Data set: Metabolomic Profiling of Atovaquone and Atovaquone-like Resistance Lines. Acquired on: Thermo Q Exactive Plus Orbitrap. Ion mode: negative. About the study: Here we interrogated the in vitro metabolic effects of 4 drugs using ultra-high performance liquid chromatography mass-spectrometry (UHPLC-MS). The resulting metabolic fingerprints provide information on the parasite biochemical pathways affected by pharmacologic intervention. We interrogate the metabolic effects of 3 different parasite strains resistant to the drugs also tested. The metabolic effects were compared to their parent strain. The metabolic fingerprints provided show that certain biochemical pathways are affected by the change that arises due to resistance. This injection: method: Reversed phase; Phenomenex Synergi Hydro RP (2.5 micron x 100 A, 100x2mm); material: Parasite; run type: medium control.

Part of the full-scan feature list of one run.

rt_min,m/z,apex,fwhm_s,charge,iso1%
13.78,259.839,9.1e5,19,-,-
13.78,196.885,8.5e5,10,-,-
13.83,214.181,5.8e6,13,1,13
13.83,178.963,6.9e5,14,-,-
13.85,111.082,7.2e5,11,1,9
13.86,155.071,6.4e6,16,1,9
13.87,173.082,3.9e6,11,1,9
13.89,175.097,6.8e6,8,1,8
13.90,161.082,1.1e6,9,1,7
13.95,145.087,3.2e7,9,1,8
13.99,227.090,1.5e6,10,1,9
14.02,143.035,1.1e7,7,1,7
14.08,144.045,2.3e6,6,1,10
14.14,141.017,9.0e6,62,1,5
14.14,158.082,1.1e6,10,1,8
14.15,287.242,9.3e5,10,1,7
14.18,286.239,5.2e6,10,-,-
14.18,272.114,1.0e6,8,1,14
14.18,228.124,7.2e5,8,1,11
14.22,268.119,9.5e5,7,1,15
14.23,217.003,2.5e6,105,-,-
14.23,169.048,1.8e6,42,-,-
14.23,172.991,7.3e5,5,1,6
14.23,223.020,7.0e5,39,-,-
14.27,111.082,9.3e5,9,1,8
14.31,159.056,9.9e5,7,1,10
14.31,172.098,7.8e5,16,1,8
14.42,171.066,7.0e5,8,1,8
14.45,208.134,1.5e6,9,1,12
14.45,121.029,1.5e6,48,1,8
14.46,200.986,1.2e6,6,1,8
14.48,164.035,1.4e6,5,1,9
14.53,241.106,4.7e6,10,1,11
14.53,203.110,1.0e6,12,-,-
14.54,159.102,1.4e8,9,1,9
14.54,195.079,9.7e5,10,1,10
14.55,319.213,9.5e6,7,1,18
14.55,341.194,4.4e6,7,1,17
14.55,327.198,1.8e6,7,1,19
14.55,217.061,1.0e6,10,1,10
14.60,157.087,9.3e6,10,1,7
14.60,218.046,1.0e6,5,1,12
14.60,174.056,8.2e5,5,1,10
14.61,165.019,2.8e6,6,1,9
14.61,190.051,1.2e6,6,1,10
14.63,286.239,3.7e6,9,1,17
14.64,155.072,6.3e6,8,1,9
14.65,327.179,7.0e5,6,1,17
14.66,227.090,1.6e6,9,1,9
14.66,388.271,1.0e6,17,1,19
14.67,305.197,1.3e6,8,1,19
14.68,145.087,3.2e7,9,1,8
14.71,187.097,1.2e6,17,1,9
14.71,129.056,1.0e6,6,1,7
14.71,345.276,7.2e5,10,1,20
14.71,289.185,7.0e5,13,1,5
14.75,144.067,2.6e6,8,1,6
14.76,288.182,4.5e6,13,-,-
14.76,305.024,7.0e5,6,1,14
14.77,264.137,2.4e6,17,1,12
14.77,173.082,2.1e6,8,1,10
14.82,225.113,7.1e5,7,1,13
14.87,175.097,5.6e6,8,1,9
14.88,129.056,8.9e5,7,1,7
14.92,171.066,1.2e6,8,1,9
14.93,156.103,1.6e6,48,1,10
14.93,266.153,7.7e5,11,-,-
14.93,159.067,7.5e5,13,1,8
14.96,170.082,7.5e6,7,1,9
14.98,140.072,7.3e5,7,1,8
15.00,187.097,1.1e6,10,1,10
15.01,130.944,1.2e6,103,-,-
15.01,115.921,1.1e6,40,-,-
15.02,162.982,1.2e6,6,1,4
15.12,244.155,2.6e6,7,1,14
15.16,154.124,1.0e6,9,1,10
15.18,171.066,9.4e5,8,1,9
15.29,274.166,1.5e6,23,1,15
15.29,174.113,1.3e6,10,1,9
15.29,246.171,8.7e5,10,1,12
15.29,184.098,8.2e5,9,1,10
15.33,288.182,3.1e6,13,1,15
15.33,244.155,2.7e6,8,1,13
15.34,242.140,8.4e5,10,1,16
15.35,277.017,3.2e6,6,1,15
15.35,228.160,9.7e5,17,1,13
15.39,186.113,1.0e6,9,1,10
15.40,198.114,8.6e5,8,1,10
15.45,187.097,1.7e6,7,1,9
15.49,286.239,1.1e7,7,1,18
15.62,371.060,5.0e6,6,1,22
15.73,355.261,8.5e5,9,1,22
15.88,319.213,4.1e6,6,1,18
15.88,341.194,1.3e6,6,1,17
16.05,286.239,2.0e6,10,1,18
16.05,357.312,1.4e6,14,1,22
16.07,393.289,7.8e5,16,1,21
16.35,294.132,7.5e5,8,1,14
16.48,310.239,9.5e5,10,1,20
16.58,286.239,2.7e6,9,1,17
